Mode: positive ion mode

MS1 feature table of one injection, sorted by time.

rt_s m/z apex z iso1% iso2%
948 601.565 2.3e1 - - -
948 631.605 2.1e1 - - -
948 223.994 4.1e1 - - -
948 676.682 3.5e1 - - -
948 630.592 2.9e1 - - -
948 649.653 2.6e1 - - -
948 101.509 2.3e1 - - -
948 621.638 1.9e1 - - -
948 597.627 1.8e1 - - -
949 635.635 2.7e1 - - -
949 182.198 1.8e1 - - -
949 273.174 1.6e1 - - -
949 137.969 1.3e1 - - -
949 443.348 1.0e1 - - -
949 758.509 6.1e0 - - -
949 471.471 5.1e0 - - -
949 638.664 4.1e1 - - -
949 690.693 2.3e1 - - -
949 142.997 2.1e1 - - -
949 721.771 7.7e0 - - -
950 568.592 4.2e1 - - -
950 586.547 2.2e1 - - -
950 110.021 2.0e1 - - -
950 682.658 1.2e1 - - -
950 646.634 3.8e1 - - -
950 662.669 3.7e1 - - -
950 522.507 3.4e1 1 48 -
950 113.969 1.8e1 - - -
950 492.452 1.2e1 - - -
950 246.887 8.1e0 - - -
951 632.618 4.3e1 - - -
951 535.508 2.7e1 - - -
951 391.300 1.6e1 - - -
951 689.671 1.6e1 - - -
951 696.653 1.1e1 - - -
951 101.968 7.7e0 - - -
951 567.572 3.2e1 - - -
951 644.625 3.2e1 - - -
951 525.528 2.8e1 - - -
951 686.666 2.0e1 1 70 -
951 147.949 1.2e1 - - -
951 500.516 1.0e1 - - -
951 504.446 8.1e0 - - -
951 102.512 7.1e0 - - -
952 510.500 4.3e1 - - -
952 520.492 2.6e1 - - -
952 339.354 2.1e1 - - -
952 496.504 2.1e1 - - -
952 716.218 1.0e1 - - -
952 746.593 8.1e0 - - -
952 659.633 1.9e1 - - -
952 506.467 1.8e1 - - -
952 716.716 1.8e1 - - -
952 518.479 1.4e1 - - -
952 225.000 7.1e0 - - -
953 124.088 8.0e0 - - -
953 635.648 3.1e1 - - -
953 284.918 2.2e1 - - -
953 647.640 1.9e1 - - -
953 468.457 1.2e1 1 50 -
954 551.544 3.3e1 - - -
954 607.613 2.8e1 - - -
954 102.133 2.6e1 - - -
954 704.713 2.2e1 - - -
954 521.497 1.6e1 - - -
954 136.031 1.6e1 - - -
954 105.959 9.1e0 - - -
954 153.133 8.1e0 - - -
954 666.685 2.8e1 - - -
954 628.574 2.6e1 - - -
954 656.634 2.6e1 - - -
954 584.617 2.3e1 - - -
954 525.516 2.0e1 - - -
954 705.698 1.8e1 - - -
955 454.441 8.8e0 - - -
955 497.504 8.1e0 - - -
955 630.597 4.3e1 - - -
955 664.683 2.9e1 - - -
955 553.562 2.6e1 - - -
955 484.507 1.5e1 - - -
955 513.530 1.3e1 - - -
955 397.316 6.1e0 - - -
955 758.479 6.1e0 - - -
956 660.654 3.5e1 - - -
956 663.654 2.4e1 - - -
956 142.994 2.1e1 - - -
956 659.626 1.9e1 - - -
956 465.434 6.5e0 - - -
956 617.592 2.2e1 - - -
956 665.676 2.0e1 - - -
956 464.412 8.1e0 - - -
957 574.540 4.2e1 - - -
957 648.643 3.7e1 - - -
957 674.655 3.1e1 - - -
957 603.575 3.0e1 - - -
957 690.687 2.7e1 - - -
957 714.680 1.5e1 - - -
957 928.266 1.0e1 - - -
957 440.434 6.1e0 - - -
957 674.676 2.5e1 - - -
957 675.672 2.1e1 - - -
957 693.700 1.1e1 - - -
958 646.626 3.7e1 - - -
958 140.998 3.4e1 - - -
958 577.561 3.0e1 - - -
958 146.991 2.6e1 - - -
958 628.595 2.3e1 - - -
958 624.652 4.4e1 - - -
958 540.551 4.3e1 - - -
958 182.966 4.3e1 - - -
958 581.589 3.7e1 - - -
958 593.595 3.6e1 - - -
958 555.580 2.4e1 - - -
958 535.501 2.1e1 - - -
958 546.513 2.1e1 - - -
958 694.712 1.9e1 - - -
958 250.184 1.6e1 - - -
959 624.642 3.8e1 - - -
959 496.491 3.2e1 - - -
959 584.526 1.5e1 - - -
959 502.448 7.1e0 - - -
959 607.601 3.8e1 - - -
959 569.587 2.2e1 - - -
959 541.564 1.9e1 - - -
959 667.709 1.3e1 - - -
959 555.446 8.1e0 - - -
959 949.235 7.1e0 - - -
960 650.660 4.3e1 - - -
960 588.562 3.9e1 - - -
960 664.670 2.9e1 - - -
960 670.636 1.9e1 - - -
960 701.658 1.2e1 - - -
960 713.693 1.2e1 - - -
960 443.339 8.4e0 - - -
960 438.396 7.4e0 - - -
960 548.533 3.9e1 - - -
960 621.633 3.1e1 - - -
960 591.564 3.0e1 - - -
960 406.336 2.8e1 - - -
960 615.567 2.2e1 - - -
960 138.983 1.5e1 - - -
960 136.024 1.4e1 - - -
961 512.522 2.5e1 - - -
961 492.465 1.5e1 - - -
961 250.190 1.4e1 - - -
961 124.091 1.0e1 - - -
961 648.653 4.4e1 - - -
961 539.551 2.7e1 - - -
961 589.554 2.2e1 - - -
961 661.643 2.1e1 - - -
961 186.991 2.0e1 - - -
961 609.634 1.9e1 - - -
961 681.685 1.7e1 - - -
961 482.831 5.9e0 - - -
962 619.606 3.6e1 - - -
962 678.707 3.4e1 - - -
962 575.540 2.9e1 - - -
962 555.572 2.3e1 - - -
962 631.586 2.1e1 - - -
962 558.526 2.0e1 - - -
962 659.639 1.7e1 - - -
962 716.677 1.5e1 - - -
962 519.461 1.3e1 - - -
962 173.088 6.1e0 - - -
962 102.130 3.2e1 - - -
962 560.526 3.1e1 - - -
962 113.022 3.0e1 - - -
962 182.195 2.8e1 - - -
962 672.647 2.5e1 - - -
962 339.361 1.8e1 - - -
962 149.030 1.3e1 - - -
962 101.966 5.1e0 - - -
963 111.524 4.0e1 - - -
963 676.674 3.5e1 1 50 -
963 508.490 3.2e1 - - -
963 136.030 1.5e1 - - -
963 732.745 1.0e1 - - -
963 597.495 6.1e0 - - -
963 184.992 4.4e1 - - -
963 182.972 3.8e1 - - -
963 520.500 3.3e1 - - -
963 546.522 2.4e1 - - -
963 665.678 2.0e1 - - -
963 110.024 1.9e1 - - -
963 696.657 1.8e1 - - -
963 705.697 1.6e1 - - -
963 115.963 1.3e1 - - -
963 443.351 1.2e1 - - -
964 609.619 3.2e1 - - -
964 635.633 2.5e1 - - -
964 584.607 2.4e1 - - -
964 113.971 1.0e1 - - -
965 662.662 3.6e1 - - -
965 574.534 3.2e1 - - -
965 644.618 2.9e1 - - -
965 482.472 2.5e1 - - -
965 660.643 3.9e1 - - -
965 562.538 3.6e1 - - -
965 716.702 2.0e1 - - -
965 639.676 1.9e1 - - -
965 170.106 1.3e1 - - -
965 756.742 8.1e0 - - -
966 524.521 3.8e1 - - -
966 680.713 2.2e1 - - -
966 599.624 8.1e0 - - -
966 143.963 3.9e1 - - -
966 101.515 1.6e1 - - -
966 217.116 1.5e1 - - -
966 598.540 1.2e1 - - -
966 117.965 5.1e0 - - -
967 224.002 1.9e1 - - -
967 547.503 1.5e1 - - -
967 472.506 8.3e0 - - -
967 605.586 3.7e1 - - -
967 526.533 3.4e1 - - -
967 539.546 2.3e1 - - -
967 215.134 9.1e0 - - -
968 647.634 2.8e1 - - -
968 549.528 2.4e1 - - -
968 702.673 2.4e1 - - -
968 494.485 2.1e1 - - -
968 648.645 3.9e1 - - -
968 628.584 2.4e1 - - -
968 730.707 1.7e1 - - -
968 229.154 1.6e1 - - -
969 660.638 3.5e1 - - -
969 607.610 3.4e1 - - -
969 629.590 2.2e1 - - -
969 498.511 2.2e1 - - -
969 544.477 1.4e1 - - -
969 613.540 1.2e1 - - -
969 414.280 5.1e0 - - -
969 406.344 2.9e1 - - -
969 468.463 1.3e1 - - -
969 142.998 1.3e1 - - -
970 496.487 2.5e1 - - -
970 625.660 1.9e1 - - -
970 105.961 1.1e1 - - -
970 157.091 1.0e1 - - -
970 568.589 4.5e1 - - -
970 650.665 4.5e1 - - -
970 510.506 3.5e1 - - -
970 619.593 3.1e1 - - -
970 186.991 2.0e1 - - -
971 616.582 3.9e1 1 64 -
971 589.565 2.4e1 - - -
971 273.172 2.3e1 - - -
971 643.599 1.8e1 - - -
971 602.573 3.3e1 - - -
971 565.555 2.8e1 - - -
971 223.995 2.3e1 - - -
971 519.472 1.3e1 - - -
971 229.144 1.2e1 - - -
971 689.702 1.1e1 - - -
971 691.709 1.0e1 - - -
971 101.970 6.1e0 - - -
972 102.132 3.4e1 - - -
972 539.537 2.8e1 - - -
972 583.599 2.6e1 - - -
972 642.618 2.5e1 - - -
972 542.573 2.1e1 - - -
972 555.573 1.6e1 - - -
972 101.512 9.1e0 - - -
972 607.600 3.9e1 - - -
972 591.573 2.8e1 - - -
972 508.488 2.8e1 - - -
972 728.714 1.2e1 - - -
972 717.713 1.1e1 - - -
972 517.455 9.1e0 - - -
973 553.551 2.9e1 - - -
973 546.507 2.5e1 - - -
973 699.637 1.2e1 - - -
973 658.650 2.4e1 - - -
973 545.492 1.1e1 - - -
973 259.166 6.1e0 - - -
974 562.544 3.9e1 - - -
974 607.610 3.0e1 - - -
974 560.521 2.5e1 - - -
974 113.021 1.6e1 - - -
974 662.651 3.4e1 - - -
974 243.893 3.3e1 - - -
974 548.531 3.0e1 - - -
974 534.508 2.7e1 - - -
974 339.350 1.4e1 - - -
974 384.356 1.2e1 - - -
974 101.014 9.1e0 - - -
975 648.648 3.6e1 - - -
975 605.582 3.3e1 - - -
975 644.629 3.2e1 - - -
975 182.198 2.8e1 - - -
975 512.533 2.4e1 - - -
975 680.716 1.8e1 - - -
975 655.613 1.3e1 - - -
975 717.734 1.2e1 - - -
975 625.519 1.1e1 - - -
975 141.986 3.2e1 - - -
975 574.543 3.1e1 - - -
975 688.673 2.6e1 - - -
975 284.305 1.5e1 - - -
975 731.728 9.1e0 - - -
976 619.611 2.7e1 - - -
976 570.602 2.7e1 - - -
976 525.523 2.0e1 - - -
976 579.570 4.1e1 - - -
976 512.526 3.2e1 - - -
976 927.251 1.7e1 - - -
976 217.113 1.6e1 - - -
976 486.517 9.1e0 - - -
977 536.523 4.5e1 - - -
977 540.557 4.1e1 - - -
977 652.679 3.4e1 - - -
977 522.512 3.0e1 - - -
977 143.962 2.9e1 - - -
977 551.543 2.9e1 - - -
977 672.645 2.6e1 - - -
977 542.568 2.0e1 - - -
977 686.655 2.0e1 - - -
977 721.603 1.3e1 - - -
977 666.692 3.3e1 - - -
977 336.342 3.0e1 - - -
977 575.531 2.4e1 - - -
977 583.604 2.0e1 - - -
977 687.676 1.0e1 - - -
978 644.619 3.8e1 - - -
978 526.543 3.0e1 - - -
978 610.199 1.7e1 - - -
978 138.974 7.4e0 - - -
978 273.170 3.2e1 - - -
978 600.553 2.2e1 - - -
979 563.526 2.1e1 - - -
979 720.732 1.9e1 - - -
979 511.507 1.7e1 - - -
979 149.030 1.4e1 - - -
979 554.570 4.4e1 - - -
979 702.699 2.1e1 - - -
979 718.745 1.4e1 - - -
979 492.449 9.1e0 - - -
979 502.423 7.1e0 - - -
980 636.649 4.2e1 - - -
980 643.592 2.0e1 - - -
980 683.638 1.7e1 - - -
980 603.574 2.8e1 - - -
980 625.640 1.8e1 - - -
980 484.483 1.8e1 - - -
980 105.957 1.6e1 - - -
980 136.026 1.4e1 - - -
980 142.106 9.1e0 - - -
980 529.458 8.1e0 - - -
980 465.425 7.4e0 - - -
981 648.639 4.1e1 - - -
981 632.628 4.0e1 - - -
981 569.602 2.8e1 - - -
981 690.704 2.7e1 - - -
981 560.514 2.5e1 - - -
981 215.129 1.6e1 - - -
981 532.493 1.6e1 - - -
981 733.744 1.2e1 - - -
981 581.572 3.5e1 - - -
981 676.688 3.1e1 - - -
981 631.609 2.4e1 - - -
981 635.642 2.4e1 - - -
981 612.552 2.2e1 - - -
981 558.497 1.5e1 - - -
981 639.657 1.5e1 - - -
981 702.546 9.5e0 - - -
981 625.221 7.1e0 - - -
982 538.545 3.9e1 - - -
982 662.654 3.4e1 - - -
982 182.195 2.6e1 - - -
982 374.317 6.1e0 - - -
982 596.621 3.4e1 - - -
982 551.546 2.6e1 - - -
982 690.690 2.2e1 - - -
982 717.729 1.1e1 - - -
983 644.626 3.4e1 - - -
983 141.002 2.3e1 - - -
983 534.508 2.7e1 - - -
983 585.515 1.4e1 - - -
983 529.560 9.1e0 - - -
984 602.573 3.2e1 - - -
984 506.479 1.6e1 - - -
984 504.470 1.2e1 - - -
984 105.964 1.1e1 - - -
984 146.988 3.9e1 - - -
984 630.603 3.6e1 - - -
984 605.584 3.3e1 - - -
984 686.665 2.3e1 - - -
984 586.529 2.2e1 - - -
984 284.919 9.1e0 - - -
985 143.965 3.2e1 - - -
985 637.643 3.0e1 - - -
985 567.561 2.9e1 - - -
985 591.566 2.6e1 - - -
985 656.617 2.4e1 - - -
985 615.558 2.2e1 - - -
985 572.523 1.8e1 - - -
985 544.493 1.6e1 - - -
985 545.490 1.3e1 - - -
985 102.131 3.9e1 - - -
985 576.545 3.4e1 - - -
